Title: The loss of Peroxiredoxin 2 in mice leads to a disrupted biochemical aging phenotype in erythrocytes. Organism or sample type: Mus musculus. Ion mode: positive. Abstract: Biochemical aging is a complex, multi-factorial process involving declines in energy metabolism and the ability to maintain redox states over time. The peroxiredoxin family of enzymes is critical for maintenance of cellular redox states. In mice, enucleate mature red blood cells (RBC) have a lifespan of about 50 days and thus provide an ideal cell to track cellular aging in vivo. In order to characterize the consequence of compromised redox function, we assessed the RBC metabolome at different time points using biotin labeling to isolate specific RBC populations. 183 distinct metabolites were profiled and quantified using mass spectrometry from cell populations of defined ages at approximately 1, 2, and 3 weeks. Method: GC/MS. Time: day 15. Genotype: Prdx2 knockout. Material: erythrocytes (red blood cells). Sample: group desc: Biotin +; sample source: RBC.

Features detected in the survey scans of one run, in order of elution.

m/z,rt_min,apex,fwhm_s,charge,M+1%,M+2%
132.8,10.14,7.1e4,2,-,-,-
281.0,10.14,8.1e4,2,-,-,-
117.0,10.14,7.1e4,2,-,-,-
147.0,10.17,2.5e5,1,-,-,-
256.2,10.17,1.5e5,1,1,19,-
157.1,10.17,1.2e5,1,-,-,-
146.4,10.17,7.7e4,2,-,-,-
142.2,10.18,9.1e4,2,-,-,-
191.1,10.19,9.7e4,3,-,-,-
281.1,10.25,1.5e5,4,-,-,-
86.2,10.25,1.3e5,2,-,-,-
193.1,10.30,7.5e4,1,-,-,-
72.2,10.31,7.3e4,3,-,-,-
96.0,10.32,7.4e4,4,-,-,-
74.1,10.34,1.2e5,1,-,-,-
117.1,10.34,1.1e5,1,-,-,-
86.1,10.34,7.7e4,1,-,-,-
75.0,10.34,1.7e5,2,-,-,-
285.4,10.34,7.7e4,1,-,-,-
132.2,10.34,7.3e4,1,-,-,-
206.3,10.41,8.0e4,5,-,-,-
327.1,10.42,2.3e5,1,1,32,20
157.1,10.42,9.2e4,1,-,-,-
343.2,10.42,8.7e4,1,1,34,-
405.1,10.42,1.9e5,1,-,-,-
156.1,10.42,1.1e5,1,-,-,-
209.2,10.42,9.5e4,3,-,-,-
280.6,10.43,8.5e4,1,-,-,-
221.2,10.44,7.8e4,1,-,-,-
133.1,10.45,7.6e4,2,-,-,-
149.1,10.46,7.1e4,2,-,-,-
264.1,10.46,7.5e4,1,-,-,-
86.2,10.47,8.2e4,4,-,-,-
148.1,10.48,1.2e5,1,-,-,-
281.2,10.48,8.3e4,6,-,-,-
146.7,10.50,1.3e5,2,-,-,-
428.3,10.52,2.2e5,1,1,34,-
518.3,10.52,1.7e5,1,1,19,17
100.1,10.52,7.8e4,1,-,-,-
190.6,10.52,7.0e4,1,-,-,-
72.2,10.52,3.3e5,1,-,-,-
188.2,10.52,2.2e5,2,-,-,-
189.2,10.52,7.8e4,2,-,-,-
191.0,10.53,8.5e4,4,-,-,-
280.9,10.54,1.1e5,3,-,-,-
206.3,10.55,1.1e5,2,-,-,-
96.2,10.56,7.2e4,2,-,-,-
206.6,10.57,1.5e5,2,-,-,-
146.8,10.57,2.6e5,2,-,-,-
306.3,10.58,7.2e4,2,-,-,-
105.0,10.61,3.2e5,1,-,-,-
133.2,10.61,2.5e5,1,-,-,-
90.3,10.61,2.4e5,1,-,-,-
55.1,10.61,2.2e5,1,-,-,-
78.0,10.61,1.4e5,1,-,-,-
65.1,10.61,1.4e5,1,-,-,-
77.0,10.61,1.3e5,2,-,-,-
56.1,10.61,1.2e5,1,-,-,-
79.1,10.61,1.1e5,1,-,-,-
119.1,10.61,1.1e5,2,-,-,-
117.1,10.61,7.7e4,1,-,-,-
89.2,10.61,7.6e4,1,-,-,-
85.1,10.61,7.3e4,1,-,-,-
66.1,10.61,7.1e4,2,-,-,-
103.9,10.62,1.9e5,1,-,-,-
71.0,10.62,1.8e5,1,-,-,-
69.0,10.62,1.1e5,2,-,-,-
103.2,10.62,9.3e4,1,-,-,-
132.6,10.62,8.1e4,3,-,-,-
74.6,10.62,8.0e4,1,-,-,-
134.1,10.62,8.0e4,2,-,-,-
96.1,10.63,8.4e4,2,-,-,-
280.8,10.64,9.6e4,1,-,-,-
72.2,10.67,1.0e5,4,-,-,-
95.9,10.68,7.2e4,2,-,-,-
147.3,10.69,1.9e5,2,-,-,-
69.1,10.70,8.0e4,1,-,-,-
209.1,10.71,7.8e4,3,-,-,-
58.2,10.74,9.1e4,1,-,-,-
117.2,10.74,7.3e4,1,-,-,-
230.2,10.74,2.8e5,1,-,-,-
200.2,10.74,1.7e5,1,-,-,-
154.1,10.74,1.6e5,1,-,-,-
71.2,10.74,1.6e5,1,-,-,-
133.2,10.74,1.2e5,1,-,-,-
114.1,10.74,1.2e5,1,-,-,-
131.2,10.74,1.0e5,1,-,-,-
228.9,10.74,9.5e4,1,-,-,-
69.1,10.74,9.4e4,1,-,-,-
218.2,10.74,9.2e4,1,-,-,-
217.1,10.74,9.1e4,1,-,-,-
202.3,10.74,8.7e4,1,-,-,-
201.3,10.74,8.6e4,1,-,-,-
112.1,10.74,8.4e4,1,-,-,-
55.1,10.74,7.6e4,1,-,-,-
132.2,10.74,7.6e4,1,-,-,-
142.1,10.74,7.2e4,1,-,-,-
185.4,10.74,7.0e4,1,-,-,-
84.0,10.74,7.0e4,1,-,-,-
72.1,10.75,2.9e5,1,-,-,-
100.0,10.75,2.6e5,1,-,-,-
173.2,10.75,1.8e5,1,-,-,-
59.1,10.75,1.7e5,1,-,-,-
88.1,10.75,1.4e5,1,-,-,-
172.3,10.75,1.2e5,1,-,-,-
191.2,10.75,1.1e5,2,-,-,-
146.0,10.75,1.1e5,1,-,-,-
115.1,10.75,1.1e5,1,-,-,-
131.8,10.75,9.7e4,2,-,-,-
116.1,10.75,8.8e4,1,-,-,-
231.2,10.75,7.9e4,1,-,-,-
229.4,10.75,7.5e4,2,-,-,-
101.1,10.75,7.0e4,1,-,-,-
86.2,10.75,1.5e5,1,-,-,-
228.3,10.75,1.1e5,1,-,-,-
155.2,10.75,9.3e4,2,-,-,-
205.6,10.75,8.0e4,1,-,-,-
146.4,10.78,9.0e4,2,-,-,-
75.0,10.80,1.8e5,4,-,-,-
96.0,10.80,7.0e4,3,-,-,-
117.0,10.80,8.8e4,1,-,-,-
56.2,10.83,8.1e4,2,-,-,-
282.9,10.83,8.9e4,2,-,-,-
218.4,10.83,8.4e4,1,1,14,-
281.1,10.84,1.1e5,7,-,-,-
209.1,10.85,8.1e4,2,-,-,-
74.5,10.88,8.1e4,2,-,-,-
209.2,10.88,7.6e4,2,-,-,-
72.4,10.91,1.0e5,2,-,-,-
206.2,10.91,7.0e4,3,-,-,-
191.1,10.92,9.5e4,2,-,-,-
96.1,10.94,7.9e4,3,-,-,-
209.1,10.94,7.2e4,2,-,-,-
148.2,10.95,9.2e4,1,-,-,-
76.9,10.95,9.6e4,4,-,-,-
299.2,10.96,1.2e5,2,1,33,-
217.1,10.97,8.0e4,1,-,-,-
149.1,10.98,1.4e5,1,-,-,-
191.1,11.00,1.0e5,2,-,-,-
72.4,11.00,7.1e4,3,-,-,-
280.8,11.00,9.4e4,1,-,-,-
133.0,11.01,8.7e4,2,-,-,-
75.1,11.03,1.2e5,7,-,-,-
281.2,11.04,1.1e5,3,-,-,-
209.1,11.04,7.2e4,5,-,-,-
205.4,11.08,7.4e4,1,-,-,-
77.1,11.08,7.7e4,7,-,-,-
135.1,11.12,7.0e4,2,-,-,-
217.2,11.13,1.4e5,1,-,-,-
206.5,11.15,1.2e5,2,-,-,-
74.1,11.17,7.5e4,3,-,-,-
77.1,11.18,7.6e4,3,-,-,-
148.0,11.18,7.5e4,1,-,-,-
206.2,11.19,9.1e4,1,-,-,-
148.2,11.20,7.7e4,1,-,-,-
146.6,11.20,7.3e4,2,-,-,-
72.3,11.24,8.5e4,5,-,-,-
191.1,11.28,9.8e4,4,-,-,-
206.4,11.30,9.1e4,2,-,-,-
209.0,11.31,8.2e4,2,-,-,-
193.1,11.32,7.3e4,2,-,-,-
86.2,11.32,1.2e5,2,-,-,-
128.4,11.36,1.2e5,2,-,-,-
146.2,11.36,1.1e5,1,-,-,-
58.1,11.36,9.7e4,2,-,-,-
269.4,11.36,7.0e4,2,-,-,-
131.7,11.37,2.5e5,2,-,-,-
118.0,11.37,2.2e5,1,-,-,-
312.3,11.37,1.8e5,2,-,-,-
133.0,11.37,1.6e5,1,-,-,-
54.2,11.37,9.0e4,1,-,-,-
71.4,11.37,9.0e4,2,-,-,-
61.0,11.37,7.8e4,2,-,-,-
81.2,11.37,7.3e4,1,-,-,-
96.9,11.37,7.0e4,2,-,-,-
74.2,11.37,3.3e5,1,-,-,-
57.2,11.37,1.9e5,1,-,-,-
116.1,11.37,1.7e5,2,-,-,-
72.0,11.37,1.7e5,2,-,-,-
69.1,11.37,1.4e5,1,-,-,-
56.1,11.37,1.3e5,1,-,-,-
201.3,11.37,1.2e5,2,-,-,-
71.0,11.37,8.9e4,2,-,-,-
285.3,11.37,8.4e4,1,1,17,-
96.1,11.38,8.1e4,1,-,-,-
190.9,11.44,8.0e4,2,-,-,-
146.6,11.46,1.3e5,2,-,-,-
281.2,11.47,1.5e5,6,-,-,-
208.1,11.47,1.4e5,5,-,-,-
206.5,11.47,1.0e5,1,-,-,-
69.0,11.47,7.4e4,1,-,-,-
209.1,11.49,9.6e4,5,-,-,-
193.1,11.55,9.6e4,2,-,-,-
205.2,11.55,7.0e4,2,-,-,-
318.1,11.55,2.2e5,1,-,-,-
306.2,11.55,2.1e5,1,-,-,-
204.1,11.55,2.0e5,1,-,-,-
133.0,11.55,1.2e5,1,-,-,-
146.3,11.55,1.2e5,1,-,-,-
148.2,11.55,1.2e5,1,-,-,-
